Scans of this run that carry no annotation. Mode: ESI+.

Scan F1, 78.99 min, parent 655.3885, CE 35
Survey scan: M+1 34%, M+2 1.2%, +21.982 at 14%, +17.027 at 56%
  picco 375.9981: 127
  picco 500.3353: 224
  picco 509.3181: 167
  picco 509.9536: 99
  picco 521.5627: 84
  picco 562.6895: 91
  picco 575.9084: 83
  picco 597.3778: 156
  picco 605.4841: 212
  picco 609.9183: 99
  picco 610.7582: 123
  picco 611.4694: 175
  picco 619.8242: 120
  picco 621.4039: 95
  picco 632.8653: 95
  picco 637.6440: 1000
  picco 638.5945: 406
  picco 639.4733: 98

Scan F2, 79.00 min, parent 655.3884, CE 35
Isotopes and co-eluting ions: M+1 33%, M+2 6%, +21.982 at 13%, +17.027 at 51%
  picco 311.2112: 75
  picco 323.6801: 103
  picco 404.4122: 75
  picco 469.4753: 118
  picco 479.2379: 79
  picco 496.5717: 88
  picco 504.4861: 98
  picco 524.2295: 92
  picco 537.5613: 134
  picco 551.4363: 222
  picco 611.3977: 108
  picco 612.4670: 103
  picco 619.1221: 143
  picco 619.9756: 83
  picco 622.8820: 127
  picco 636.3234: 569
  picco 637.3546: 1000
  picco 640.8279: 122

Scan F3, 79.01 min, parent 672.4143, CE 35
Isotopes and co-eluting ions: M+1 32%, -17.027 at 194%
  picco 265.2260: 131
  picco 293.0639: 194
  picco 313.3562: 125
  picco 368.7847: 111
  picco 481.3265: 96
  picco 531.5720: 145
  picco 574.6761: 88
  picco 585.3535: 163
  picco 587.3076: 127
  picco 601.6326: 120
  picco 612.6713: 316
  picco 613.7257: 98
  picco 626.6356: 158
  picco 636.2032: 95
  picco 642.5902: 112
  picco 653.3054: 324
  picco 654.5204: 1000
  picco 655.3123: 205

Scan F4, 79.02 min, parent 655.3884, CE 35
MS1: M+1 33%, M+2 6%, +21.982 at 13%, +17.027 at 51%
  picco 353.1735: 79
  picco 376.3005: 74
  picco 389.2453: 87
  picco 469.6507: 93
  picco 521.4288: 104
  picco 531.8701: 73
  picco 564.2746: 74
  picco 565.9481: 78
  picco 597.7115: 87
  picco 605.8275: 128
  picco 611.4418: 139
  picco 613.6372: 84
  picco 623.7532: 166
  picco 624.7133: 230
  picco 637.5231: 1000
  picco 638.5880: 783
  picco 639.5025: 342
  picco 640.3780: 85

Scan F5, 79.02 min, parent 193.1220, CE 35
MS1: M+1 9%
  picco 104.9515: 100
  picco 123.0284: 53
  picco 137.0479: 201
  picco 147.0311: 1000
  picco 149.0984: 46
  picco 165.0539: 49
  picco 175.0141: 455

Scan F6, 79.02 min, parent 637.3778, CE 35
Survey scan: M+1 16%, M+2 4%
  picco 313.3052: 1000
  picco 439.1827: 140
  picco 457.3205: 663
  picco 475.2048: 138
  picco 619.3058: 41

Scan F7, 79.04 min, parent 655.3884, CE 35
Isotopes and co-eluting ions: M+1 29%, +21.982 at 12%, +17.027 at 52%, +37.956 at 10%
  picco 313.2394: 141
  picco 331.1232: 90
  picco 351.4307: 142
  picco 389.4592: 186
  picco 417.4486: 115
  picco 476.0493: 83
  picco 575.2156: 141
  picco 580.4652: 120
  picco 595.3313: 179
  picco 596.3670: 149
  picco 611.2808: 92
  picco 615.9499: 101
  picco 619.4114: 167
  picco 622.7618: 190
  picco 632.2475: 164
  picco 636.5289: 588
  picco 637.5191: 1000
  picco 638.2142: 85

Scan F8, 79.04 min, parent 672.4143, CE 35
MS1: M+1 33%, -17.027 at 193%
  picco 246.2955: 344
  picco 283.2449: 335
  picco 293.0396: 1000
  picco 361.6615: 360
  picco 368.3637: 400
  picco 396.3854: 344
  picco 467.3574: 365
  picco 476.2528: 378
  picco 546.3499: 410
  picco 569.6246: 563
  picco 594.0828: 344
  picco 601.7073: 802
  picco 625.6382: 447
  picco 635.7220: 372
  picco 636.8240: 394
  picco 640.5997: 638
  picco 653.5529: 998
  picco 654.5475: 678

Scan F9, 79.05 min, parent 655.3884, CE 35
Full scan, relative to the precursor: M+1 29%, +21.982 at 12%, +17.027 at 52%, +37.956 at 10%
  picco 227.0778: 196
  picco 370.1038: 188
  picco 464.2591: 215
  picco 479.2914: 198
  picco 508.7855: 306
  picco 521.6765: 199
  picco 549.7204: 145
  picco 564.0220: 207
  picco 567.1186: 147
  picco 595.3996: 188
  picco 596.3747: 195
  picco 597.4092: 147
  picco 619.6290: 189
  picco 624.2776: 206
  picco 637.4697: 729
  picco 638.3748: 1000
  picco 639.3978: 275
  picco 647.0770: 240

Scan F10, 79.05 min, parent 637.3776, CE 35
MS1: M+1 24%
  picco 313.3087: 1000
  picco 439.1772: 143
  picco 457.3856: 609
  picco 475.2512: 117

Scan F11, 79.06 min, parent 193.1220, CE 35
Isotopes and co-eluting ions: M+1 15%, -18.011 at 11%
  picco 105.0250: 93
  picco 122.9663: 65
  picco 136.9837: 151
  picco 147.0065: 1000
  picco 149.1083: 46
  picco 165.0108: 62
  picco 175.1036: 449

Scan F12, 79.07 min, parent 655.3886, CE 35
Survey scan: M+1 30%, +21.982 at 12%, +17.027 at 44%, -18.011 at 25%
  picco 313.1813: 119
  picco 319.2786: 82
  picco 331.3567: 89
  picco 434.4413: 106
  picco 464.0254: 83
  picco 475.4746: 87
  picco 479.3369: 90
  picco 530.9664: 92
  picco 549.2894: 82
  picco 573.5433: 90
  picco 581.5206: 167
  picco 595.2202: 212
  picco 609.4205: 102
  picco 611.5422: 87
  picco 618.8876: 135
  picco 619.4899: 82
  picco 636.8777: 1000
  picco 637.5829: 974

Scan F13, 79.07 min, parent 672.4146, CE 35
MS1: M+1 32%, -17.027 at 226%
  picco 341.3843: 562
  picco 360.1743: 209
  picco 437.3259: 327
  picco 459.6669: 155
  picco 479.4205: 165
  picco 525.4157: 218
  picco 532.3839: 225
  picco 544.2385: 409
  picco 567.7632: 165
  picco 587.4114: 404
  picco 614.6166: 389
  picco 626.3603: 195
  picco 629.0330: 178
  picco 636.8276: 266
  picco 653.5018: 171
  picco 654.4499: 1000
  picco 655.3184: 671
  picco 663.1738: 250

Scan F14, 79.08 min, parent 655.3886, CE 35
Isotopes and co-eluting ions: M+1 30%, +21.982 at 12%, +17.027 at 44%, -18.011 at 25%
  picco 315.2437: 86
  picco 325.3417: 83
  picco 347.4128: 77
  picco 389.1642: 254
  picco 391.2043: 81
  picco 406.2462: 72
  picco 494.3961: 75
  picco 517.1707: 65
  picco 581.7639: 64
  picco 594.1924: 93
  picco 596.3644: 222
  picco 597.3485: 72
  picco 598.1639: 71
  picco 611.3093: 120
  picco 613.1461: 79
  picco 637.6384: 1000
  picco 638.5015: 531
  picco 639.3792: 279

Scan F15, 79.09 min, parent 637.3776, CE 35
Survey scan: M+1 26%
  picco 313.3062: 1000
  picco 439.2423: 114
  picco 457.3307: 612
  picco 475.3231: 138
  picco 619.3476: 44

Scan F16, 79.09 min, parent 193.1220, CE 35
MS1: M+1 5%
  picco 105.0477: 103
  picco 122.9699: 58
  picco 136.9934: 185
  picco 147.0399: 1000
  picco 149.1319: 48
  picco 165.0233: 69
  picco 175.0482: 424

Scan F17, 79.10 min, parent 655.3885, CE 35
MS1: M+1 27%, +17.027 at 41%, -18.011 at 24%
  picco 331.3046: 54
  picco 337.4008: 63
  picco 367.2799: 62
  picco 413.0746: 60
  picco 443.4224: 57
  picco 456.2333: 56
  picco 515.5358: 55
  picco 536.3386: 55
  picco 537.4474: 61
  picco 553.4161: 55
  picco 555.3325: 57
  picco 593.6312: 56
  picco 595.3389: 98
  picco 596.5312: 84
  picco 611.2217: 66
  picco 611.8415: 82
  picco 636.5659: 1000
  picco 637.3912: 590

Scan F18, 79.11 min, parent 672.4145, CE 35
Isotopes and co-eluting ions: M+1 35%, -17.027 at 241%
  picco 241.1566: 206
  picco 293.1531: 580
  picco 430.8531: 414
  picco 454.3933: 169
  picco 476.5424: 277
  picco 556.1094: 187
  picco 557.5067: 168
  picco 573.6108: 377
  picco 583.2181: 485
  picco 586.9565: 175
  picco 612.6469: 250
  picco 624.9108: 169
  picco 626.8707: 193
  picco 629.5176: 565
  picco 636.4507: 251
  picco 653.5071: 543
  picco 654.3189: 1000
  picco 655.1428: 362

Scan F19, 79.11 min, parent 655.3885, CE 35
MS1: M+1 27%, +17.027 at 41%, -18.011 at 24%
  picco 322.3741: 166
  picco 325.1664: 138
  picco 407.1541: 231
  picco 424.9031: 180
  picco 515.0521: 146
  picco 519.9709: 174
  picco 522.1433: 191
  picco 525.2357: 165
  picco 575.3068: 347
  picco 581.0692: 193
  picco 596.4982: 217
  picco 597.5646: 196
  picco 601.7175: 156
  picco 612.2905: 207
  picco 613.0208: 185
  picco 637.7435: 1000
  picco 638.5740: 565
  picco 639.4355: 255

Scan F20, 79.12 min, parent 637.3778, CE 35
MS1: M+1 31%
  picco 313.3027: 1000
  picco 439.3435: 127
  picco 457.4116: 630
  picco 475.2346: 139
  picco 619.3711: 42

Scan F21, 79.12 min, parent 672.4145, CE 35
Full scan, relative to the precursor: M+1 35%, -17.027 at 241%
  picco 361.3068: 176
  picco 385.1484: 293
  picco 489.4382: 126
  picco 491.4999: 140
  picco 523.1600: 149
  picco 567.2240: 129
  picco 601.2120: 124
  picco 605.4761: 123
  picco 606.9722: 132
  picco 613.4557: 157
  picco 627.5817: 219
  picco 641.4764: 414
  picco 642.6503: 135
  picco 651.0657: 139
  picco 653.7303: 190
  picco 654.9237: 502
  picco 655.6297: 1000
  picco 657.2828: 215

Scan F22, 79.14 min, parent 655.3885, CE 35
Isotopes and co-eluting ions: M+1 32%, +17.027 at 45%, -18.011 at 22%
  picco 293.1752: 118
  picco 438.2704: 123
  picco 475.2696: 181
  picco 504.8813: 87
  picco 512.5480: 81
  picco 520.5322: 119
  picco 541.3550: 87
  picco 569.2731: 125
  picco 572.2420: 81
  picco 574.2638: 154
  picco 588.7319: 86
  picco 595.7012: 99
  picco 609.4043: 102
  picco 610.8605: 101
  picco 636.6736: 622
  picco 637.5429: 1000
  picco 646.5970: 233
  picco 655.3803: 175

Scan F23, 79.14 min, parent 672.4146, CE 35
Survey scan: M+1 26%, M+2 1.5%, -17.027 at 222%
  picco 289.3217: 220
  picco 459.4791: 353
  picco 460.3755: 275
  picco 530.4161: 180
  picco 535.5794: 192
  picco 540.1655: 224
  picco 560.4033: 274
  picco 569.1780: 341
  picco 586.5529: 186
  picco 629.3707: 284
  picco 636.4531: 326
  picco 639.5806: 251
  picco 644.2749: 281
  picco 653.7979: 592
  picco 654.6861: 1000
  picco 655.5208: 720
  picco 662.9262: 288
  picco 663.5491: 293

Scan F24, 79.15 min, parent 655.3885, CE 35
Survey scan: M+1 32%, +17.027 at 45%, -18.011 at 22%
  picco 361.4254: 86
  picco 379.3391: 84
  picco 389.3029: 144
  picco 390.3021: 125
  picco 441.2579: 94
  picco 468.2817: 98
  picco 555.1144: 111
  picco 589.4260: 108
  picco 597.3684: 167
  picco 610.8618: 84
  picco 619.6996: 95
  picco 620.5591: 151
  picco 627.5021: 89
  picco 632.8942: 184
  picco 637.7674: 1000
  picco 638.8663: 689
  picco 639.6656: 115
  picco 646.7159: 85

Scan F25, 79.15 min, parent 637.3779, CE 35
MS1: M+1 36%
  picco 313.3077: 1000
  picco 439.2256: 129
  picco 457.2911: 599
  picco 475.3490: 109

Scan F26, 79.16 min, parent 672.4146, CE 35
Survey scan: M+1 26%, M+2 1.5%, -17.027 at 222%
  picco 218.2037: 143
  picco 253.0919: 201
  picco 443.1529: 156
  picco 497.4745: 169
  picco 511.3273: 134
  picco 515.2545: 154
  picco 599.0695: 200
  picco 602.5596: 184
  picco 603.4064: 209
  picco 606.9554: 177
  picco 615.6326: 270
  picco 626.9754: 232
  picco 629.2464: 571
  picco 637.3790: 347
  picco 641.0507: 297
  picco 655.4818: 1000
  picco 656.4869: 143
  picco 664.1320: 352

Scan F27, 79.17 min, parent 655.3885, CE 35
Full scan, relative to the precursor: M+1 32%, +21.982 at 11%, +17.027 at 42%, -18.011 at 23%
  picco 371.2314: 107
  picco 392.8572: 108
  picco 431.1750: 99
  picco 441.3472: 92
  picco 472.1831: 140
  picco 485.2458: 122
  picco 498.3311: 114
  picco 521.0497: 175
  picco 551.2408: 96
  picco 574.1224: 222
  picco 595.3501: 332
  picco 609.4692: 114
  picco 619.3708: 155
  picco 623.4317: 202
  picco 626.7715: 149
  picco 636.5263: 708
  picco 637.5197: 1000
  picco 638.3364: 116

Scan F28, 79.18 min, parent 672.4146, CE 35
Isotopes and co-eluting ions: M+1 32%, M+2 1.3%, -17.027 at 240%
  picco 233.0798: 312
  picco 330.2795: 249
  picco 340.7938: 325
  picco 427.5036: 298
  picco 454.5435: 256
  picco 487.2028: 251
  picco 490.0272: 217
  picco 528.5932: 227
  picco 534.1707: 229
  picco 586.6509: 294
  picco 592.9656: 164
  picco 612.4802: 798
  picco 641.9138: 178
  picco 643.2106: 275
  picco 644.6776: 177
  picco 653.6284: 989
  picco 654.6422: 1000
  picco 655.4140: 277

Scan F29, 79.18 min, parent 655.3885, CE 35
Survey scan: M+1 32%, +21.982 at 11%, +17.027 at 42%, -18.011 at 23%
  picco 237.2449: 161
  picco 329.3698: 150
  picco 358.8346: 143
  picco 382.0605: 125
  picco 390.6505: 194
  picco 393.1638: 126
  picco 506.3068: 120
  picco 521.3046: 118
  picco 566.1478: 225
  picco 595.6079: 176
  picco 596.4214: 310
  picco 597.6686: 331
  picco 598.2729: 130
  picco 612.3172: 169
  picco 633.1958: 124
  picco 637.5792: 998
  picco 638.3126: 1000
  picco 639.3808: 390

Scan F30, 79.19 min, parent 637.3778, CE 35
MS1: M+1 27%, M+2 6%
  picco 313.3044: 1000
  picco 439.1915: 164
  picco 457.3812: 649
  picco 475.2212: 139

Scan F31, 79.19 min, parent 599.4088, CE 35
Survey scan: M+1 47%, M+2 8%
  picco 183.1523: 78
  picco 203.0873: 135
  picco 207.1661: 104
  picco 209.2013: 72
  picco 211.1739: 61
  picco 221.1383: 1000
  picco 247.1939: 111
  picco 287.2880: 84
  picco 299.2692: 144
  picco 365.3879: 80
  picco 391.4063: 333
  picco 419.3178: 134
  picco 427.4937: 169
  picco 441.3307: 66
  picco 507.5038: 578
  picco 525.4297: 58
  picco 563.4914: 83
  picco 581.4373: 626

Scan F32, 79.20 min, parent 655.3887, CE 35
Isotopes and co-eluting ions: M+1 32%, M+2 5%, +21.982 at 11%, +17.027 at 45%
  picco 261.2332: 95
  picco 347.8042: 125
  picco 359.2149: 82
  picco 371.9901: 95
  picco 386.0798: 90
  picco 455.7892: 120
  picco 470.4232: 94
  picco 475.4138: 141
  picco 481.7369: 84
  picco 507.4905: 77
  picco 526.6476: 83
  picco 563.5651: 86
  picco 595.6100: 173
  picco 611.5026: 118
  picco 626.8986: 126
  picco 636.4631: 883
  picco 637.4520: 1000
  picco 638.3434: 87

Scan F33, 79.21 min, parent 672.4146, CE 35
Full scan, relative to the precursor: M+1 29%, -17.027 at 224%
  picco 313.3285: 207
  picco 385.2762: 316
  picco 393.3292: 187
  picco 432.8820: 245
  picco 469.5104: 330
  picco 473.3373: 267
  picco 507.3385: 224
  picco 530.3679: 204
  picco 540.4927: 236
  picco 551.2185: 224
  picco 612.7847: 316
  picco 613.6148: 272
  picco 619.3443: 196
  picco 625.7369: 507
  picco 627.8101: 307
  picco 639.9914: 209
  picco 650.6084: 585
  picco 654.5057: 1000

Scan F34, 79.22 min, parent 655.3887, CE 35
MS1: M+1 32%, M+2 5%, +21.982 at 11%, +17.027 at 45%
  picco 389.2694: 211
  picco 405.2780: 108
  picco 407.1202: 107
  picco 447.6941: 105
  picco 526.4708: 101
  picco 529.0911: 108
  picco 569.4876: 120
  picco 572.0181: 151
  picco 578.2399: 154
  picco 585.4732: 92
  picco 611.4489: 142
  picco 613.5802: 173
  picco 623.8300: 101
  picco 627.2707: 152
  picco 628.7386: 129
  picco 637.4045: 1000
  picco 638.1837: 476
  picco 639.0829: 526

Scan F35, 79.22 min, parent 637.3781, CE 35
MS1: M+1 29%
  picco 313.3671: 1000
  picco 385.2338: 43
  picco 439.2028: 113
  picco 457.3871: 674
  picco 475.3063: 129
  picco 619.2670: 52

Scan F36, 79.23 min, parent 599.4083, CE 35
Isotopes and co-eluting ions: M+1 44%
  picco 203.1806: 109
  picco 207.0609: 60
  picco 209.2034: 74
  picco 211.1436: 63
  picco 221.0970: 1000
  picco 247.2391: 89
  picco 287.2114: 81
  picco 299.3096: 117
  picco 365.3050: 86
  picco 373.3287: 85
  picco 391.2913: 344
  picco 419.3888: 76
  picco 427.2645: 178
  picco 506.9249: 70
  picco 507.5394: 532
  picco 543.4063: 74
  picco 563.4255: 77
  picco 581.4505: 495

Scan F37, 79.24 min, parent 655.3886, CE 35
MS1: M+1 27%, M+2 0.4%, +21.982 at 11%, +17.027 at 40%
  picco 324.1874: 120
  picco 343.2122: 111
  picco 417.2430: 126
  picco 425.4714: 151
  picco 534.7372: 169
  picco 542.4826: 111
  picco 565.6921: 145
  picco 580.7466: 125
  picco 594.7567: 124
  picco 595.5402: 170
  picco 596.3456: 106
  picco 597.3970: 109
  picco 609.1144: 185
  picco 611.3667: 302
  picco 627.5971: 193
  picco 636.6484: 740
  picco 637.5849: 1000
  picco 638.9459: 136

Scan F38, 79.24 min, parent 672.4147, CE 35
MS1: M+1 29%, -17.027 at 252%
  picco 293.0258: 179
  picco 321.2862: 99
  picco 458.4332: 71
  picco 473.4118: 73
  picco 508.3535: 84
  picco 521.5190: 86
  picco 529.0192: 244
  picco 544.3021: 74
  picco 555.6348: 105
  picco 580.5975: 92
  picco 584.1174: 82
  picco 609.7094: 86
  picco 610.5920: 230
  picco 613.1099: 81
  picco 613.7940: 144
  picco 653.6011: 337
  picco 654.5599: 1000
  picco 663.3511: 317

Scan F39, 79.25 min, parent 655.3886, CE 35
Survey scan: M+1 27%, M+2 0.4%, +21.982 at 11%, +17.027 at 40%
  picco 407.0051: 319
  picco 461.9943: 159
  picco 467.3608: 132
  picco 476.1026: 261
  picco 485.4400: 161
  picco 530.7418: 123
  picco 551.7357: 181
  picco 578.3800: 163
  picco 581.7842: 127
  picco 585.5764: 180
  picco 590.7670: 142
  picco 595.6717: 279
  picco 596.5018: 183
  picco 609.5391: 154
  picco 611.1314: 170
  picco 637.5104: 1000
  picco 638.5710: 887
  picco 639.2257: 492

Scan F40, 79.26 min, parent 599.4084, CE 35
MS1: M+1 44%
  picco 203.1699: 107
  picco 207.1703: 90
  picco 211.1776: 49
  picco 221.0924: 1000
  picco 247.1824: 103
  picco 287.2869: 71
  picco 299.2227: 104
  picco 365.1877: 66
  picco 373.3523: 57
  picco 391.3667: 338
  picco 419.4366: 98
  picco 427.3787: 173
  picco 453.3728: 51
  picco 507.4664: 468
  picco 525.4108: 53
  picco 543.4511: 44
  picco 563.4082: 66
  picco 581.4633: 506

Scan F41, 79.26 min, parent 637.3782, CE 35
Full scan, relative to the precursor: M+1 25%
  picco 313.3244: 1000
  picco 439.1564: 109
  picco 457.3359: 676
  picco 475.3835: 99
  picco 619.3862: 67

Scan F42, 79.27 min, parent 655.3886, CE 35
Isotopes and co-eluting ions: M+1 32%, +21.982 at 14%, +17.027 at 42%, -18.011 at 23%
  picco 328.7846: 129
  picco 351.1982: 120
  picco 365.2181: 69
  picco 458.5295: 79
  picco 463.2460: 106
  picco 479.3199: 102
  picco 483.1359: 79
  picco 493.4051: 119
  picco 523.4020: 69
  picco 531.3183: 77
  picco 547.3675: 76
  picco 594.2996: 83
  picco 596.4166: 86
  picco 605.7147: 132
  picco 608.6281: 81
  picco 619.4196: 66
  picco 636.6195: 1000
  picco 637.5927: 702

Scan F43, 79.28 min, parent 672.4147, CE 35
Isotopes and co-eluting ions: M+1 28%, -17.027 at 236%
  picco 385.2936: 318
  picco 424.6799: 156
  picco 440.4252: 169
  picco 487.1587: 193
  picco 499.2089: 150
  picco 516.3297: 291
  picco 518.2785: 158
  picco 572.3608: 208
  picco 584.1838: 171
  picco 598.1732: 325
  picco 599.2809: 176
  picco 625.7973: 220
  picco 627.7902: 401
  picco 642.3769: 327
  picco 653.7349: 323
  picco 654.6234: 1000
  picco 655.5005: 155
  picco 663.8193: 183

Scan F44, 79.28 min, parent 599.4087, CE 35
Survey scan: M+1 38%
  picco 203.2003: 148
  picco 207.1848: 69
  picco 209.1958: 62
  picco 221.1293: 1000
  picco 247.1184: 67
  picco 287.2841: 85
  picco 299.2197: 127
  picco 365.3135: 72
  picco 373.4183: 55
  picco 391.3718: 313
  picco 401.3797: 65
  picco 419.4357: 78
  picco 427.4605: 178
  picco 441.3640: 69
  picco 507.3733: 459
  picco 543.4459: 55
  picco 563.5114: 80
  picco 581.4664: 533

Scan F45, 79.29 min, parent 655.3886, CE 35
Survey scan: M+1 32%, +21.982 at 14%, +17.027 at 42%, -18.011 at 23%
  picco 305.2593: 97
  picco 385.4686: 103
  picco 390.4163: 95
  picco 482.3225: 107
  picco 505.2402: 77
  picco 527.4903: 79
  picco 559.7313: 178
  picco 595.6014: 110
  picco 597.4980: 130
  picco 603.7374: 101
  picco 610.3208: 115
  picco 611.6876: 125
  picco 621.0930: 85
  picco 624.4841: 80
  picco 637.5791: 1000
  picco 638.5621: 696
  picco 639.4804: 267
  picco 646.7789: 170

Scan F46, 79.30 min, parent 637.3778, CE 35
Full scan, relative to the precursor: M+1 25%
  picco 313.3708: 1000
  picco 439.1649: 124
  picco 457.4152: 632
  picco 475.3562: 131
  picco 618.5641: 46
  picco 619.5399: 82

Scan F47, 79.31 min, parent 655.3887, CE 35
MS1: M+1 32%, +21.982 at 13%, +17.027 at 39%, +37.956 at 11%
  picco 296.1302: 103
  picco 367.0466: 95
  picco 489.9309: 183
  picco 496.5154: 82
  picco 551.4295: 95
  picco 552.4233: 104
  picco 569.4446: 147
  picco 579.3832: 105
  picco 581.1228: 113
  picco 590.1397: 112
  picco 595.4557: 114
  picco 609.4718: 215
  picco 619.1320: 82
  picco 623.1617: 108
  picco 627.5579: 149
  picco 636.5956: 1000
  picco 637.3204: 293
  picco 638.0598: 223

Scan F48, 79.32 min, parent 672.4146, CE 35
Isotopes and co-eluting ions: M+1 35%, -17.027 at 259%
  picco 303.3569: 228
  picco 313.2450: 339
  picco 353.2101: 402
  picco 418.1619: 210
  picco 453.2414: 323
  picco 468.8376: 212
  picco 505.5295: 240
  picco 582.5765: 373
  picco 597.6339: 317
  picco 610.0449: 291
  picco 611.7507: 308
  picco 612.5076: 542
  picco 636.3167: 229
  picco 640.5536: 680
  picco 651.2996: 271
  picco 653.6213: 1000
  picco 654.5591: 784
  picco 655.4295: 540

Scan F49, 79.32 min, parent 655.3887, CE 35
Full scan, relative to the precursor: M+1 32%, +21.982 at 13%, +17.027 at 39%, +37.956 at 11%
  picco 265.2790: 130
  picco 332.9721: 122
  picco 356.2078: 125
  picco 406.9720: 139
  picco 509.7762: 116
  picco 551.5796: 108
  picco 567.6699: 100
  picco 596.6732: 111
  picco 599.5580: 119
  picco 610.4384: 201
  picco 611.2856: 108
  picco 612.4315: 113
  picco 620.7974: 113
  picco 624.4165: 163
  picco 637.6808: 1000
  picco 638.5615: 815
  picco 639.5388: 291
  picco 646.9767: 102

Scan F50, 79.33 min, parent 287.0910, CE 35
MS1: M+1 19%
  picco 200.9928: 46
  picco 202.9942: 1000

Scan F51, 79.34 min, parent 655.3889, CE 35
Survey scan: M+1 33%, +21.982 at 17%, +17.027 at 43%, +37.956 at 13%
  picco 324.3126: 102
  picco 352.3691: 142
  picco 492.9675: 173
  picco 523.6051: 105
  picco 531.7333: 121
  picco 557.3742: 181
  picco 571.5635: 98
  picco 595.3751: 117
  picco 598.4777: 97
  picco 609.1507: 103
  picco 611.5082: 108
  picco 612.9182: 167
  picco 619.5637: 108
  picco 623.4583: 134
  picco 625.2148: 109
  picco 636.6274: 1000
  picco 637.4631: 842
  picco 638.4283: 164

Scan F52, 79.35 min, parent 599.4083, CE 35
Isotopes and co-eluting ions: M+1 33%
  picco 183.1781: 46
  picco 203.1293: 144
  picco 207.2054: 70
  picco 209.1766: 57
  picco 221.1018: 1000
  picco 247.2357: 89
  picco 281.1977: 62
  picco 287.3600: 84
  picco 299.2402: 112
  picco 365.3975: 74
  picco 373.4028: 54
  picco 391.3167: 312
  picco 419.4339: 125
  picco 441.4755: 69
  picco 507.3973: 602
  picco 525.4064: 55
  picco 563.4438: 102
  picco 581.3857: 566

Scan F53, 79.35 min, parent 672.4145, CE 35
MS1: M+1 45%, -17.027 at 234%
  picco 340.3629: 214
  picco 403.1663: 191
  picco 459.2472: 126
  picco 482.5214: 327
  picco 484.4847: 143
  picco 541.2469: 136
  picco 588.5460: 167
  picco 594.3994: 236
  picco 613.6148: 158
  picco 615.6182: 128
  picco 626.8405: 137
  picco 629.2573: 283
  picco 637.6137: 302
  picco 640.3328: 563
  picco 650.3611: 138
  picco 653.5950: 684
  picco 654.3849: 1000
  picco 655.4483: 540

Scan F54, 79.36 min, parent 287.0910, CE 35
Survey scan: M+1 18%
  picco 201.0426: 45
  picco 203.0013: 1000

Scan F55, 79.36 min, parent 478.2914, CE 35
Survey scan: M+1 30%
  picco 263.2181: 50
  picco 337.3462: 910
  picco 460.2064: 1000

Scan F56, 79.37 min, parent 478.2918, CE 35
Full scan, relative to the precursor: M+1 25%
  picco 337.3940: 833
  picco 417.1693: 42
  picco 460.2307: 1000

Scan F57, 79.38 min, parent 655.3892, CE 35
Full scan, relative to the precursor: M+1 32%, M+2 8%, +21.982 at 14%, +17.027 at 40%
  picco 325.3300: 109
  picco 385.2375: 88
  picco 403.4895: 110
  picco 417.1743: 88
  picco 430.2004: 88
  picco 436.5010: 77
  picco 514.2559: 119
  picco 523.4380: 132
  picco 561.0715: 74
  picco 591.4319: 113
  picco 594.8237: 134
  picco 597.5847: 130
  picco 609.3735: 84
  picco 619.1515: 174
  picco 623.6866: 104
  picco 636.4795: 552
  picco 637.2619: 1000
  picco 638.0429: 191

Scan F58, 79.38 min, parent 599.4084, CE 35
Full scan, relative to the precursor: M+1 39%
  picco 181.0620: 58
  picco 203.1509: 101
  picco 209.2020: 68
  picco 211.1380: 59
  picco 221.0987: 1000
  picco 247.1368: 69
  picco 287.1058: 96
  picco 299.2145: 210
  picco 365.3338: 77
  picco 373.3748: 73
  picco 391.2688: 326
  picco 419.3555: 103
  picco 427.4352: 128
  picco 441.4154: 62
  picco 467.4991: 58
  picco 507.4398: 633
  picco 563.3912: 104
  picco 581.3896: 623

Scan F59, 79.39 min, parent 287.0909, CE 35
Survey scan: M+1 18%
  picco 202.1784: 69
  picco 203.0309: 1000

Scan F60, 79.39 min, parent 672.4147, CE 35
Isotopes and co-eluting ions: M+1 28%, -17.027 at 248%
  picco 426.4695: 137
  picco 574.9802: 132
  picco 587.5111: 118
  picco 588.5932: 121
  picco 589.5789: 137
  picco 595.0549: 173
  picco 599.7667: 108
  picco 606.9913: 169
  picco 612.6135: 259
  picco 625.6234: 174
  picco 626.3030: 351
  picco 627.2590: 229
  picco 628.2752: 216
  picco 632.7178: 135
  picco 645.5922: 108
  picco 650.2449: 177
  picco 654.1451: 1000
  picco 655.3001: 561

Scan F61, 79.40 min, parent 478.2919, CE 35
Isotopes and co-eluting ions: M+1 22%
  picco 337.3788: 806
  picco 417.2159: 55
  picco 460.2252: 1000

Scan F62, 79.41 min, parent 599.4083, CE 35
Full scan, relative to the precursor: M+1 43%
  picco 203.1762: 129
  picco 209.2229: 82
  picco 221.1678: 1000
  picco 247.1960: 157
  picco 281.2882: 54
  picco 287.2598: 78
  picco 299.2162: 159
  picco 365.1749: 105
  picco 373.3448: 75
  picco 391.3951: 295
  picco 401.4276: 63
  picco 419.4608: 84
  picco 427.3207: 186
  picco 441.3659: 66
  picco 453.2982: 65
  picco 507.4953: 650
  picco 563.4832: 115
  picco 581.4459: 548

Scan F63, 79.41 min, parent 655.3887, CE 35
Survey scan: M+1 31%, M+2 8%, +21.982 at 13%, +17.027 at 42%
  picco 289.2499: 41
  picco 365.1091: 43
  picco 395.3625: 43
  picco 398.9028: 45
  picco 405.1951: 41
  picco 488.5607: 67
  picco 520.1634: 80
  picco 522.4694: 46
  picco 551.1086: 41
  picco 581.3899: 124
  picco 595.3715: 87
  picco 596.9297: 49
  picco 610.2168: 41
  picco 613.4411: 81
  picco 619.4988: 87
  picco 622.9152: 66
  picco 636.7413: 1000
  picco 637.5061: 529

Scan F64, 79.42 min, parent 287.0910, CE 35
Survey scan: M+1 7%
  picco 202.9826: 1000

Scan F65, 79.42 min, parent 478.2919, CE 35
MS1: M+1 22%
  picco 263.3222: 41
  picco 337.3434: 740
  picco 338.3445: 509
  picco 417.1511: 51
  picco 460.2613: 1000
  picco 461.2757: 617

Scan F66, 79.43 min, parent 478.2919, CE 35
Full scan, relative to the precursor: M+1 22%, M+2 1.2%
  picco 337.2998: 811
  picco 460.2256: 1000

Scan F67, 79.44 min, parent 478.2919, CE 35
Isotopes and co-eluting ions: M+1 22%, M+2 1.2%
  picco 337.3686: 770
  picco 338.3571: 340
  picco 417.1384: 54
  picco 460.2578: 1000
  picco 461.2917: 421

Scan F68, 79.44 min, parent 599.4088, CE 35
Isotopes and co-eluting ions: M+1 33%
  picco 203.1109: 136
  picco 209.2350: 71
  picco 211.0685: 81
  picco 221.0718: 1000
  picco 247.1283: 73
  picco 287.3338: 104
  picco 299.1324: 154
  picco 355.4075: 63
  picco 357.1920: 64
  picco 373.3698: 84
  picco 391.2924: 438
  picco 419.4251: 141
  picco 427.3592: 214
  picco 441.4744: 73
  picco 507.4088: 785
  picco 563.4818: 103
  picco 580.8279: 117
  picco 581.4519: 661

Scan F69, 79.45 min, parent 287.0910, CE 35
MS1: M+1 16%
  picco 201.0599: 44
  picco 203.0205: 1000

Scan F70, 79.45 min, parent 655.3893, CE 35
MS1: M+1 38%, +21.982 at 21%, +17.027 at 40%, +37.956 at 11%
  picco 271.0836: 111
  picco 272.1361: 80
  picco 345.8257: 100
  picco 443.1110: 92
  picco 444.3907: 147
  picco 451.2739: 108
  picco 473.3970: 125
  picco 556.5793: 108
  picco 584.7729: 108
  picco 594.3432: 131
  picco 595.4374: 262
  picco 609.4023: 97
  picco 611.3701: 137
  picco 612.5922: 109
  picco 624.8408: 99
  picco 627.4396: 91
  picco 636.6127: 847
  picco 637.4708: 1000

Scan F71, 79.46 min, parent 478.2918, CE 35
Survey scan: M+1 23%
  picco 337.3544: 693
  picco 460.2468: 1000

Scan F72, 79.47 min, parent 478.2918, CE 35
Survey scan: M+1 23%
  picco 263.1901: 48
  picco 337.3038: 813
  picco 417.1176: 57
  picco 460.2753: 1000
  picco 461.3211: 736

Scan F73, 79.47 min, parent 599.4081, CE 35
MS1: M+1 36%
  picco 181.0845: 78
  picco 203.1645: 127
  picco 207.2335: 80
  picco 209.0744: 86
  picco 211.2085: 74
  picco 221.1296: 1000
  picco 281.2518: 83
  picco 287.2616: 68
  picco 299.1249: 149
  picco 365.3829: 110
  picco 391.3840: 352
  picco 419.4553: 123
  picco 427.3077: 228
  picco 441.3115: 103
  picco 507.4997: 721
  picco 563.3273: 109
  picco 580.7755: 160
  picco 581.6091: 451

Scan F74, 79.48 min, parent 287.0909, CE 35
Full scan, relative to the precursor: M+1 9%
  picco 201.0471: 43
  picco 203.0091: 1000

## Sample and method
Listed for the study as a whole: Petroselinum crispum, blank sample
Mass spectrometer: LTQ-FT (Thermo Fisher Scientific)
Sample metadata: treatment: cultivation shelf grown; tissue: shoot; cultivar: Paramount; organism: Petroselinum crispum
Project: LC-MS analysis of parsley
